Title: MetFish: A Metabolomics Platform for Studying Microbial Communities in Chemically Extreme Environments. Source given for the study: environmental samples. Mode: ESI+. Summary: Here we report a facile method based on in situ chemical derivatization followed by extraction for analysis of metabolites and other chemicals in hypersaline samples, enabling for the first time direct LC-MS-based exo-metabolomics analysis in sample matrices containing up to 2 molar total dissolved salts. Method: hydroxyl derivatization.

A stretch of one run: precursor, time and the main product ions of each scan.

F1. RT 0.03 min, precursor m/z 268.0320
Product m/z,Abundance
55.055,32
57.071,431
59.991,201
89.043,54
116.053,971
128.143,36
172.116,1000
173.119,52
204.088,463
268.032,92

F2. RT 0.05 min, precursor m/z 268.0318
Product m/z,Abundance
55.055,45
57.071,504
59.991,229
89.043,76
116.053,1000
117.057,41
172.116,992
173.119,54
204.088,481
268.032,87

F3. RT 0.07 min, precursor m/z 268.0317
Product m/z,Abundance
55.055,37
57.071,407
59.991,192
89.043,69
116.053,1000
172.116,989
173.119,56
204.088,451
205.090,35
268.032,89

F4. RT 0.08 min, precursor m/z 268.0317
Product m/z,Abundance
55.055,33
57.071,415
59.991,189
89.043,60
116.053,1000
128.144,34
172.116,907
173.119,48
204.088,425
268.032,89

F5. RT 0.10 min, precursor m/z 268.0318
Product m/z,Abundance
57.071,353
59.991,172
89.043,52
95.086,28
116.053,940
172.116,1000
173.120,76
187.099,27
204.088,438
268.032,86

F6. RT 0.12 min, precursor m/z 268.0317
Product m/z,Abundance
55.055,49
57.071,453
59.991,201
89.043,42
116.053,1000
128.144,21
172.116,898
173.119,58
204.088,446
268.032,109

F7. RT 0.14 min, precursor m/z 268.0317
Product m/z,Abundance
55.055,35
57.071,432
59.991,188
89.043,62
116.053,1000
172.116,911
173.119,64
187.099,37
204.088,416
268.033,74

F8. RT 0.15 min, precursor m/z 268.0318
Product m/z,Abundance
57.071,435
59.991,202
89.042,53
95.086,36
116.053,1000
128.144,41
172.116,966
173.118,60
204.088,378
268.032,126

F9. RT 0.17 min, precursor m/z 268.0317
Product m/z,Abundance
55.055,47
57.071,410
59.991,182
89.043,54
116.053,915
172.116,1000
173.119,53
187.100,46
204.088,444
268.032,101

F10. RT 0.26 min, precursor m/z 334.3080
Product m/z,Abundance
116.053,353
149.023,129
166.986,264
172.116,617
174.111,111
204.087,237
236.060,249
238.056,218
270.029,108
334.309,1000

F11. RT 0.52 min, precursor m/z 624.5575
Product m/z,Abundance
57.071,39
116.053,129
172.116,167
206.104,64
312.326,1000
313.330,324
624.557,431

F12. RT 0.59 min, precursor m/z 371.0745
Product m/z,Abundance
73.048,783
91.058,959
204.088,178
214.917,90
232.928,172
268.976,95
285.010,1000
286.010,92
299.061,131
355.071,71

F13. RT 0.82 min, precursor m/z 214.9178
Product m/z,Abundance
84.960,1000
102.971,166
127.007,135
132.903,288
145.018,231
158.928,201
173.012,312
176.939,113
191.023,88
204.934,93

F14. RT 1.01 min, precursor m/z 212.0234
Product m/z,Abundance
56.966,78
84.960,1000
99.988,121
102.971,133
124.991,113
143.002,326
145.017,100
161.012,164
170.997,233
189.007,209

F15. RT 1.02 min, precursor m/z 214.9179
Product m/z,Abundance
71.050,144
84.960,1000
102.971,210
127.007,269
132.903,205
145.018,426
158.928,156
163.028,125
173.013,598
191.023,185

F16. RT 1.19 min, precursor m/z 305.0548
Product m/z,Abundance
71.050,30
133.018,81
135.013,727
151.028,48
153.024,1000
161.013,61
171.034,76
219.055,31
229.000,55
247.010,239

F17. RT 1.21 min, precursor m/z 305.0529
Product m/z,Abundance
71.050,27
133.017,81
135.013,609
151.028,51
153.024,1000
161.012,63
171.034,87
229.000,65
237.908,27
247.010,222

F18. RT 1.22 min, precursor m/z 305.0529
Product m/z,Abundance
135.013,628
153.024,1000
208.884,232
226.894,286
236.879,295
247.010,268
253.881,208
254.888,210
264.874,392
282.883,123

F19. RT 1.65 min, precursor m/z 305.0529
Product m/z,Abundance
71.050,147
135.013,418
153.024,1000
171.035,91
208.884,270
226.894,172
236.878,167
247.010,285
253.881,126
264.873,118

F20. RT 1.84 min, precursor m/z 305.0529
Product m/z,Abundance
71.050,204
135.013,492
153.024,1000
208.883,566
226.894,370
236.878,406
247.010,305
253.881,274
254.889,211
264.874,261

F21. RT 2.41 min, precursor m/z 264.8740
Product m/z,Abundance
71.050,1000
72.938,310
84.960,513
90.948,370
148.990,323
176.985,246
197.891,232
208.883,538
220.907,248
226.894,293

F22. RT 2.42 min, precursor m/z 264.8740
Product m/z,Abundance
71.050,1000
84.960,315
148.990,271
161.012,538
176.985,209
179.023,220
189.007,253
207.054,177
236.074,176
237.909,271

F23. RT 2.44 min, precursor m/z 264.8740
Product m/z,Abundance
71.050,1000
84.960,260
130.980,225
148.990,517
161.013,597
176.985,370
179.023,265
189.008,300
219.032,189
237.909,206

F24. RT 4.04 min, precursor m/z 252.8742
Product m/z,Abundance
87.045,59
148.990,53
176.985,59
178.003,64
196.013,110
208.883,355
226.894,353
237.046,1000
238.049,131
252.873,51

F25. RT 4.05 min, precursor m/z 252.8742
Product m/z,Abundance
130.979,70
132.995,33
148.990,100
161.998,52
163.977,31
171.104,47
176.985,102
208.883,30
237.046,1000
238.049,131

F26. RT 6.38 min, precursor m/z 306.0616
Product m/z,Abundance
164.053,54
222.041,59
264.051,101
265.053,6
306.062,1000

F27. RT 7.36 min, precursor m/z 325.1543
Product m/z,Abundance
121.089,21
178.050,20
204.066,25
264.052,51
265.055,48
295.108,264
296.111,29
310.132,278
311.135,33
325.154,1000

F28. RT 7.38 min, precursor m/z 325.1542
Product m/z,Abundance
121.089,25
204.065,34
264.052,74
265.055,81
266.048,31
295.108,248
296.111,31
310.132,268
311.135,34
325.155,1000

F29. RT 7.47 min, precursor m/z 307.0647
Product m/z,Abundance
164.053,116
165.089,69
222.041,45
264.051,1000
265.054,291
266.047,94
307.065,240

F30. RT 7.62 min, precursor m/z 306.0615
Product m/z,Abundance
164.053,102
222.041,27
264.052,1000
265.055,102
306.062,714

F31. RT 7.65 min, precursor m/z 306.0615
Product m/z,Abundance
164.053,94
222.041,38
264.051,1000
265.055,101
306.062,731

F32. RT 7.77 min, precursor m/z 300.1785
Product m/z,Abundance
120.081,29
178.087,1000
179.090,179
202.087,25
269.129,67
281.165,55
282.169,20
284.152,41
300.179,61

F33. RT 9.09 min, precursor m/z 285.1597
Product m/z,Abundance
238.087,49
239.093,38
240.102,44
252.102,28
255.113,92
269.129,257
270.136,1000
271.140,113
283.144,140
285.159,602

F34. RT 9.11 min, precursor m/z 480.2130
Product m/z,Abundance
238.086,21
255.113,33
269.128,111
281.166,24
283.145,71
284.152,1000
285.156,111

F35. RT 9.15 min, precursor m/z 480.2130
Product m/z,Abundance
238.086,22
255.113,39
269.129,137
283.144,90
284.152,1000
285.156,107

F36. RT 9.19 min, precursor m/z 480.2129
Product m/z,Abundance
166.086,21
255.113,29
269.129,118
283.144,82
284.152,1000
285.156,112

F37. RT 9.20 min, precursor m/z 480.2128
Product m/z,Abundance
255.113,39
269.129,143
283.145,63
284.152,1000
285.155,106

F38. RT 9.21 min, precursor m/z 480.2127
Product m/z,Abundance
166.087,24
255.113,37
269.129,136
283.144,74
284.152,1000
285.156,108

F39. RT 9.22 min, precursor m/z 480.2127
Product m/z,Abundance
166.087,34
255.113,41
269.129,123
283.144,75
284.152,1000
285.155,104

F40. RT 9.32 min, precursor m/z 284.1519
Product m/z,Abundance
188.071,56
238.087,80
239.094,50
240.102,71
252.102,44
253.110,43
255.113,153
269.129,494
270.136,1000
284.152,852

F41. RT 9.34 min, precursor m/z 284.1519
Product m/z,Abundance
188.071,44
238.087,58
239.094,36
240.102,52
252.102,36
253.110,30
255.113,129
269.129,387
270.137,1000
284.152,638

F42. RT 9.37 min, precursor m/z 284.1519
Product m/z,Abundance
188.071,44
238.087,51
239.094,37
240.103,44
252.102,30
253.110,35
255.113,109
269.129,335
270.137,1000
284.152,555

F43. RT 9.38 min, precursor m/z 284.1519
Product m/z,Abundance
188.071,45
238.087,70
239.094,34
240.102,50
252.102,36
253.110,33
255.113,133
269.129,383
270.137,1000
284.152,650

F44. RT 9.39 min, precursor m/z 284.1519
Product m/z,Abundance
188.071,47
238.087,59
239.094,32
240.103,49
252.102,35
253.110,30
255.113,126
269.129,350
270.136,1000
284.152,600

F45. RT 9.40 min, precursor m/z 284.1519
Product m/z,Abundance
188.071,37
238.087,49
239.094,31
240.102,40
252.103,34
253.110,24
255.113,113
269.129,330
270.137,1000
284.152,548

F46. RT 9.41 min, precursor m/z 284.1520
Product m/z,Abundance
188.071,38
238.086,31
239.094,25
240.102,34
252.102,22
253.110,24
255.113,88
269.129,232
270.137,1000
284.152,386

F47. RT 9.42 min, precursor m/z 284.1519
Product m/z,Abundance
188.071,48
238.087,40
239.094,24
240.102,41
252.102,25
255.113,84
268.085,24
269.129,252
270.137,1000
284.152,468

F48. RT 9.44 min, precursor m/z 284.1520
Product m/z,Abundance
188.071,49
238.087,40
239.094,28
240.102,35
252.102,26
253.110,26
255.113,100
269.129,269
270.136,1000
284.152,498

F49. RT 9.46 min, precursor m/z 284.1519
Product m/z,Abundance
188.071,50
238.087,32
239.094,22
240.102,30
255.113,83
269.129,223
270.137,1000
284.152,365

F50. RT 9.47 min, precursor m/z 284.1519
Product m/z,Abundance
188.071,42
238.087,36
239.094,25
240.102,40
253.110,20
255.113,76
269.129,216
270.137,1000
284.152,380

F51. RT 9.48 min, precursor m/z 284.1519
Product m/z,Abundance
188.071,42
238.087,33
239.095,27
240.102,38
252.102,25
253.110,23
255.113,95
269.129,260
270.137,1000
284.152,444

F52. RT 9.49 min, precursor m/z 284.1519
Product m/z,Abundance
188.071,45
238.087,32
240.102,35
255.113,78
269.129,219
270.137,1000
284.152,372

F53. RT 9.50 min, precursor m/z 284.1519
Product m/z,Abundance
188.071,40
238.086,31
240.102,32
255.113,76
269.129,164
270.137,1000
284.152,291

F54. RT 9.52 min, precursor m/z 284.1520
Product m/z,Abundance
188.071,40
238.087,30
239.094,21
240.102,30
255.113,80
269.129,220
270.137,1000
284.152,393

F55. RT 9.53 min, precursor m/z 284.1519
Product m/z,Abundance
188.071,42
238.087,43
239.094,27
240.102,34
252.102,24
253.110,22
255.113,97
269.129,256
270.137,1000
284.152,468

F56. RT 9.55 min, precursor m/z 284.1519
Product m/z,Abundance
188.071,39
238.086,40
239.094,29
240.102,42
252.102,25
253.110,22
255.113,86
269.129,265
270.137,1000
284.152,479

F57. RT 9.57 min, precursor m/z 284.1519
Product m/z,Abundance
188.071,39
238.087,29
240.102,28
255.113,75
269.129,162
270.137,1000
284.152,313

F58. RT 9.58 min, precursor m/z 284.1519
Product m/z,Abundance
188.071,44
238.087,27
240.102,31
255.113,69
269.129,173
270.137,1000
284.152,309

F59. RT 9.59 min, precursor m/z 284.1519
Product m/z,Abundance
188.071,46
238.086,36
239.094,26
240.102,36
252.102,23
255.113,86
269.129,232
270.137,1000
284.152,380

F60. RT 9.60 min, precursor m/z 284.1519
Product m/z,Abundance
188.071,40
238.086,35
239.094,24
240.102,37
255.113,74
269.129,199
270.137,1000
284.152,353

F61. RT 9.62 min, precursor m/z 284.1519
Product m/z,Abundance
188.071,41
238.087,32
239.094,24
240.102,34
252.102,22
255.113,89
269.129,229
270.137,1000
284.152,403

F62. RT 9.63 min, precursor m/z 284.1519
Product m/z,Abundance
188.071,49
238.087,49
239.095,29
240.102,43
252.102,23
253.110,25
255.113,115
269.129,314
270.137,1000
284.152,550

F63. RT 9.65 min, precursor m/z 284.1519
Product m/z,Abundance
188.071,41
238.087,38
239.094,22
240.102,37
252.103,22
255.113,89
269.129,268
270.137,1000
284.152,449

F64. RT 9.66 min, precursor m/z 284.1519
Product m/z,Abundance
188.071,43
238.087,34
239.095,20
240.102,32
253.109,21
255.113,78
269.129,189
270.137,1000
284.152,345

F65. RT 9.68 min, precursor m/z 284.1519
Product m/z,Abundance
188.071,36
238.087,41
239.095,23
240.102,41
252.102,25
253.110,23
255.113,86
269.129,265
270.137,1000
284.152,491

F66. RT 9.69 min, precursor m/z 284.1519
Product m/z,Abundance
188.071,46
238.086,33
239.094,23
240.102,38
255.113,83
269.129,225
270.137,1000
284.152,398

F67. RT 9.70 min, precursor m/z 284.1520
Product m/z,Abundance
188.071,39
238.087,33
239.094,25
240.102,29
252.102,20
255.113,84
269.129,229
270.137,1000
284.152,402

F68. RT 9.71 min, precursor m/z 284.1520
Product m/z,Abundance
188.071,46
238.086,34
239.094,24
240.102,33
252.102,23
255.113,81
269.129,229
270.137,1000
284.152,405

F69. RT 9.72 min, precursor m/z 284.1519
Product m/z,Abundance
188.071,41
238.087,38
240.102,35
255.113,87
268.085,23
269.129,215
270.137,1000
284.152,409

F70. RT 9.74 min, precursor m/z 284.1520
Product m/z,Abundance
188.071,40
238.087,36
239.095,24
240.102,32
252.103,22
255.113,85
269.129,242
270.137,1000
284.152,446

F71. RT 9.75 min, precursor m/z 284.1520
Product m/z,Abundance
188.071,40
238.087,42
239.094,26
240.102,40
252.102,23
253.110,24
255.113,90
269.129,263
270.137,1000
284.152,450

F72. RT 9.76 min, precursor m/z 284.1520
Product m/z,Abundance
188.071,38
238.087,41
239.094,27
240.102,44
252.102,22
253.110,22
255.113,86
269.129,248
270.137,1000
284.152,442

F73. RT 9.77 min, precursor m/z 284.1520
Product m/z,Abundance
188.071,39
238.086,48
239.095,31
240.102,35
252.103,28
253.109,21
255.113,91
269.129,284
270.137,1000
284.152,512

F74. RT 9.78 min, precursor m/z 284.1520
Product m/z,Abundance
188.071,40
238.087,47
239.094,36
240.102,42
252.102,31
253.110,29
255.113,108
269.129,329
270.137,1000
284.152,570

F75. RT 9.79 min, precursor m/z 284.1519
Product m/z,Abundance
188.071,41
238.086,62
239.095,31
240.102,56
252.103,36
253.110,32
255.113,122
269.129,377
270.137,1000
284.152,653

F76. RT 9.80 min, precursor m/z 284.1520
Product m/z,Abundance
188.071,45
238.087,39
239.094,27
240.102,41
255.113,81
269.129,251
270.137,1000
284.152,426

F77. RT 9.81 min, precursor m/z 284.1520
Product m/z,Abundance
188.071,48
238.087,46
239.094,30
240.102,41
252.102,26
253.110,31
255.113,109
269.129,295
270.137,1000
284.152,517

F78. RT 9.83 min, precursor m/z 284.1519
Product m/z,Abundance
188.071,39
238.087,47
239.094,34
240.102,42
252.102,32
253.111,25
255.113,103
269.129,324
270.137,1000
284.152,554

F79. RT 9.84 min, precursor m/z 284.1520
Product m/z,Abundance
188.071,53
238.087,73
239.095,35
240.102,55
252.102,41
253.110,38
255.113,136
269.129,421
270.137,1000
284.152,729

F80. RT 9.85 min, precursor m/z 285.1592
Product m/z,Abundance
188.071,44
238.086,28
239.094,23
240.102,28
255.113,82
269.129,138
270.137,1000
271.140,71
283.144,73
285.160,504

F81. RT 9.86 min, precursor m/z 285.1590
Product m/z,Abundance
188.071,44
238.087,28
239.094,20
240.102,29
255.113,75
269.129,141
270.136,1000
271.140,91
283.144,67
285.160,526

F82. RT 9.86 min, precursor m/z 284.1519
Product m/z,Abundance
188.071,42
238.087,63
239.094,41
240.103,50
252.102,41
253.110,31
255.113,126
269.129,422
270.137,1000
284.152,666

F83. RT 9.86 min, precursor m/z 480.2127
Product m/z,Abundance
166.087,36
255.113,39
269.128,132
283.144,72
284.152,1000
285.156,101

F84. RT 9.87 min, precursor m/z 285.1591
Product m/z,Abundance
188.071,46
238.087,34
239.093,24
240.102,30
255.113,82
269.129,158
270.136,1000
271.140,64
283.144,81
285.160,507

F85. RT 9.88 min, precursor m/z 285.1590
Product m/z,Abundance
188.071,37
238.086,30
239.094,26
240.102,31
255.113,89
269.129,155
270.137,1000
271.140,81
283.144,83
285.160,510

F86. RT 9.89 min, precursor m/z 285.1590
Product m/z,Abundance
188.071,41
238.087,30
239.093,26
240.102,32
255.113,79
269.129,159
270.136,1000
271.140,72
283.144,77
285.160,502

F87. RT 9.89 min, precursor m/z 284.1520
Product m/z,Abundance
188.071,51
238.086,74
239.093,45
240.102,69
252.102,45
253.111,41
255.113,173
269.129,529
270.136,1000
284.152,977

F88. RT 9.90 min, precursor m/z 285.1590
Product m/z,Abundance
188.071,41
238.087,34
239.094,28
240.102,32
255.113,90
269.129,167
270.137,1000
271.140,95
283.144,89
285.160,503

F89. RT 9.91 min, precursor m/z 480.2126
Product m/z,Abundance
166.087,35
255.113,37
269.129,122
283.144,64
284.152,1000
285.156,105

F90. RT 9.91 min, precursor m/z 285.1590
Product m/z,Abundance
188.071,36
238.087,41
239.094,30
240.102,36
255.113,90
269.129,224
270.137,1000
271.140,71
283.145,112
285.160,476

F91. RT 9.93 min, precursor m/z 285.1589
Product m/z,Abundance
188.071,42
238.087,37
239.094,29
240.102,37
255.113,90
269.129,207
270.136,1000
271.140,56
283.145,120
285.160,469

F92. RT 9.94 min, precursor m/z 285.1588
Product m/z,Abundance
188.071,38
238.087,55
239.094,38
240.102,37
255.113,95
269.129,282
270.136,1000
271.140,71
283.144,157
285.160,476

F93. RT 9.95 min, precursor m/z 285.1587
Product m/z,Abundance
188.071,38
238.087,48
239.093,39
240.102,42
255.113,97
269.129,249
270.136,1000
271.140,78
283.144,146
285.159,475

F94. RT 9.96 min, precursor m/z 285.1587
Product m/z,Abundance
188.071,36
238.086,39
239.093,33
240.102,33
255.113,99
269.129,219
270.136,1000
271.140,43
283.144,112
285.160,476

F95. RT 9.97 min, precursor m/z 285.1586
Product m/z,Abundance
188.071,41
238.086,48
240.102,39
252.102,38
255.113,107
269.129,270
270.136,1000
271.140,85
283.145,145
285.159,482

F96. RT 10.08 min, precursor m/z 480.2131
Product m/z,Abundance
255.113,44
269.129,140
283.144,76
284.152,1000
285.156,106

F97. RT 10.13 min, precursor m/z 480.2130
Product m/z,Abundance
255.113,31
269.129,132
283.145,75
284.152,1000
285.156,104

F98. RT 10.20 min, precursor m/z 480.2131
Product m/z,Abundance
255.112,37
269.129,123
283.145,75
284.152,1000
285.156,101

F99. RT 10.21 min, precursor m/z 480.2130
Product m/z,Abundance
255.112,41
269.129,128
283.144,84
284.152,1000
285.156,100

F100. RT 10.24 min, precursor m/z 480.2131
Product m/z,Abundance
255.113,40
269.129,129
283.144,65
284.152,1000
285.156,103

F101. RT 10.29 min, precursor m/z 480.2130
Product m/z,Abundance
255.113,36
269.129,138
283.144,75
284.152,1000
285.156,102

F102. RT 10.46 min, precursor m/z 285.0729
Product m/z,Abundance
88.022,165
238.087,54
239.093,34
240.102,38
253.110,34
255.113,104
269.129,330
270.136,1000
271.139,66
283.144,182

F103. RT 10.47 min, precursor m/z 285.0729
Product m/z,Abundance
88.022,175
238.087,44
239.093,43
240.102,45
252.102,38
255.113,96
269.129,343
270.136,1000
271.140,91
283.144,198

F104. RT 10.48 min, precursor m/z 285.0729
Product m/z,Abundance
88.022,209
238.087,50
239.093,35
240.102,40
252.102,38
255.113,117
269.129,339
270.136,1000
271.139,82
283.145,187

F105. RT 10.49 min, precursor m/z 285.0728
Product m/z,Abundance
88.022,224
238.087,44
239.094,36
252.102,36
253.109,31
255.113,110
269.129,342
270.136,1000
271.139,83
283.144,185

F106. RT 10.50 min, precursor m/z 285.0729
Product m/z,Abundance
88.022,250
238.087,44
239.093,36
240.102,35
252.102,31
255.113,103
269.129,303
270.136,1000
271.140,56
283.144,163

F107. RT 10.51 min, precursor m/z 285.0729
Product m/z,Abundance
88.022,266
238.086,53
239.093,32
240.102,37
252.102,33
255.113,111
269.129,329
270.136,1000
271.139,79
283.144,173

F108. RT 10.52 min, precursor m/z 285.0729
Product m/z,Abundance
88.022,292
238.086,47
239.093,30
240.102,34
252.102,29
255.113,86
269.129,279
270.136,1000
271.140,72
283.144,183

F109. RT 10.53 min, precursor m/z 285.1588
Product m/z,Abundance
88.022,287
119.994,29
238.086,36
239.093,26
255.113,74
269.129,203
270.136,1000
271.139,61
283.144,100
285.159,670

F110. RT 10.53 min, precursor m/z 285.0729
Product m/z,Abundance
88.022,265
119.994,28
238.087,45
240.102,38
252.102,30
255.113,101
269.129,310
270.136,1000
271.139,74
283.144,167

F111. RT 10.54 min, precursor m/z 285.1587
Product m/z,Abundance
88.022,290
119.994,33
238.087,31
240.102,27
255.113,70
269.129,204
270.136,1000
271.140,79
283.145,104
285.159,698

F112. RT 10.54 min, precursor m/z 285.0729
Product m/z,Abundance
88.022,272
238.087,46
239.094,32
240.102,34
253.110,27
255.113,97
269.129,310
270.137,1000
271.140,76
283.145,157

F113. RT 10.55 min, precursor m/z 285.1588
Product m/z,Abundance
88.022,255
119.994,26
238.087,32
240.103,31
255.113,65
269.129,209
270.137,1000
271.140,99
283.144,112
285.159,644

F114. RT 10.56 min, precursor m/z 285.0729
Product m/z,Abundance
88.022,231
238.087,41
239.094,30
240.102,35
252.102,27
255.113,80
269.129,253
270.137,1000
271.140,81
283.144,133

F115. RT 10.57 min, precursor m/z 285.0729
Product m/z,Abundance
88.022,262
238.087,35
239.094,29
240.102,23
253.111,22
255.112,65
269.129,215
270.137,1000
271.139,64
283.144,116

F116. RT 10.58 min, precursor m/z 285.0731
Product m/z,Abundance
88.022,265
119.994,24
238.086,37
239.094,24
240.102,26
255.113,66
269.129,200
270.137,1000
271.140,61
283.144,113

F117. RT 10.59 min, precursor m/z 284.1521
Product m/z,Abundance
88.022,285
238.086,57
239.094,33
240.102,40
252.103,35
253.111,36
255.113,130
269.129,393
270.137,1000
284.152,814

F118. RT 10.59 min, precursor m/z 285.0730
Product m/z,Abundance
88.022,273
119.994,31
164.131,21
238.087,31
255.113,63
269.129,194
270.137,1000
271.140,74
283.144,97
